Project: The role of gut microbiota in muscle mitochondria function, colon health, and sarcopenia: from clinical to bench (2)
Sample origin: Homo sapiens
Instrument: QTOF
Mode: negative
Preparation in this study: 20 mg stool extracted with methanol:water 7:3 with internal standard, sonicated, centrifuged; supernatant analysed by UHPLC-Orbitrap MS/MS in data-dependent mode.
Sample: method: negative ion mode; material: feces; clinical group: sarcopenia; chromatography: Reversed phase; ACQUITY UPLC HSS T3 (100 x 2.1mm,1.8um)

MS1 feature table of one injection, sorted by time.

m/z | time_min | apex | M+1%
447.204 | 5.15 | 1.0e3 | -
304.077 | 5.15 | 1.0e3 | -
613.349 | 5.15 | 9.4e2 | 40
591.351 | 5.16 | 6.0e2 | -
390.058 | 5.16 | 4.5e2 | -
213.113 | 5.16 | 5.2e2 | -
376.103 | 5.16 | 4.0e2 | -
176.837 | 5.17 | 7.5e2 | -
395.195 | 5.18 | 3.8e2 | -
115.077 | 5.19 | 9.0e2 | -
491.285 | 5.19 | 6.2e2 | -
399.184 | 5.20 | 9.0e2 | -
158.847 | 5.20 | 4.1e2 | -
415.176 | 5.20 | 4.0e2 | -
213.092 | 5.20 | 3.8e2 | -
201.026 | 5.20 | 3.4e2 | -
194.928 | 5.21 | 1.1e3 | -
201.834 | 5.21 | 8.2e2 | -
224.062 | 5.21 | 4.5e2 | -
113.989 | 5.21 | 3.0e2 | -
297.983 | 5.21 | 5.3e2 | -
983.990 | 5.21 | 3.2e2 | -
981.014 | 5.21 | 2.9e2 | -
166.865 | 5.22 | 4.3e2 | -
385.170 | 5.23 | 4.4e2 | -
429.194 | 5.24 | 5.6e2 | -
414.129 | 5.24 | 4.6e2 | -
256.822 | 5.24 | 4.3e2 | -
173.013 | 5.24 | 3.3e2 | -
194.955 | 5.24 | 2.6e2 | -
168.030 | 5.25 | 7.6e2 | -
249.112 | 5.25 | 5.3e2 | -
222.830 | 5.25 | 4.9e2 | -
396.120 | 5.25 | 4.8e2 | -
125.874 | 5.26 | 5.1e2 | -
299.979 | 5.26 | 4.2e2 | -
243.160 | 5.26 | 4.2e2 | -
605.294 | 5.27 | 3.7e2 | -
341.196 | 5.27 | 3.2e2 | -
307.071 | 5.28 | 6.0e2 | -
381.227 | 5.28 | 5.5e2 | -
241.144 | 5.28 | 4.2e2 | -
222.834 | 5.28 | 4.1e2 | -
119.037 | 5.28 | 2.6e2 | -
583.293 | 5.30 | 3.2e2 | -
425.253 | 5.31 | 6.8e2 | -
401.209 | 5.31 | 3.5e2 | -
492.293 | 5.31 | 2.8e2 | -
223.840 | 5.31 | 7.5e2 | -
170.885 | 5.31 | 2.7e2 | -
640.367 | 5.32 | 6.0e2 | -
613.349 | 5.32 | 4.6e2 | -
637.393 | 5.32 | 3.0e2 | -
429.195 | 5.32 | 2.8e2 | -
639.317 | 5.33 | 7.4e2 | -
421.258 | 5.33 | 4.7e2 | -
269.010 | 5.34 | 4.9e2 | -
291.936 | 5.34 | 4.7e2 | -
1036.993 | 5.34 | 4.1e2 | -
309.901 | 5.35 | 1.1e3 | -
234.038 | 5.35 | 1.1e3 | -
311.899 | 5.35 | 1.0e3 | -
307.050 | 5.35 | 9.7e2 | -
310.024 | 5.35 | 8.5e2 | -
321.110 | 5.35 | 8.4e2 | -
207.020 | 5.35 | 7.7e2 | -
283.005 | 5.35 | 4.8e2 | -
397.097 | 5.35 | 4.1e2 | -
313.896 | 5.35 | 3.7e2 | -
369.912 | 5.35 | 2.9e2 | -
174.121 | 5.36 | 6.3e2 | -
657.328 | 5.36 | 4.9e2 | -
312.998 | 5.36 | 3.4e2 | -
445.189 | 5.36 | 8.7e2 | -
351.136 | 5.36 | 6.6e2 | -
607.312 | 5.37 | 8.0e2 | -
638.352 | 5.37 | 3.9e2 | -
213.112 | 5.37 | 2.8e2 | -
273.077 | 5.38 | 1.2e3 | -
257.082 | 5.38 | 1.2e3 | -
201.802 | 5.38 | 8.5e2 | -
213.091 | 5.38 | 7.0e2 | -
381.227 | 5.38 | 4.9e2 | -
222.831 | 5.39 | 5.0e2 | -
271.155 | 5.39 | 4.0e2 | -
670.305 | 5.39 | 2.9e2 | -
203.832 | 5.41 | 6.5e2 | -
249.978 | 5.41 | 2.7e2 | -
253.065 | 5.43 | 4.5e2 | -
443.255 | 5.43 | 3.8e2 | -
407.279 | 5.44 | 9.8e2 | -
407.173 | 5.45 | 4.4e2 | -
675.301 | 5.46 | 6.3e2 | -
476.284 | 5.46 | 6.3e2 | -
222.835 | 5.46 | 4.1e2 | -
296.114 | 5.47 | 9.1e2 | -
379.212 | 5.47 | 6.2e2 | -
194.956 | 5.47 | 3.3e2 | -
225.112 | 5.48 | 4.7e2 | -
641.334 | 5.49 | 9.2e2 | 37
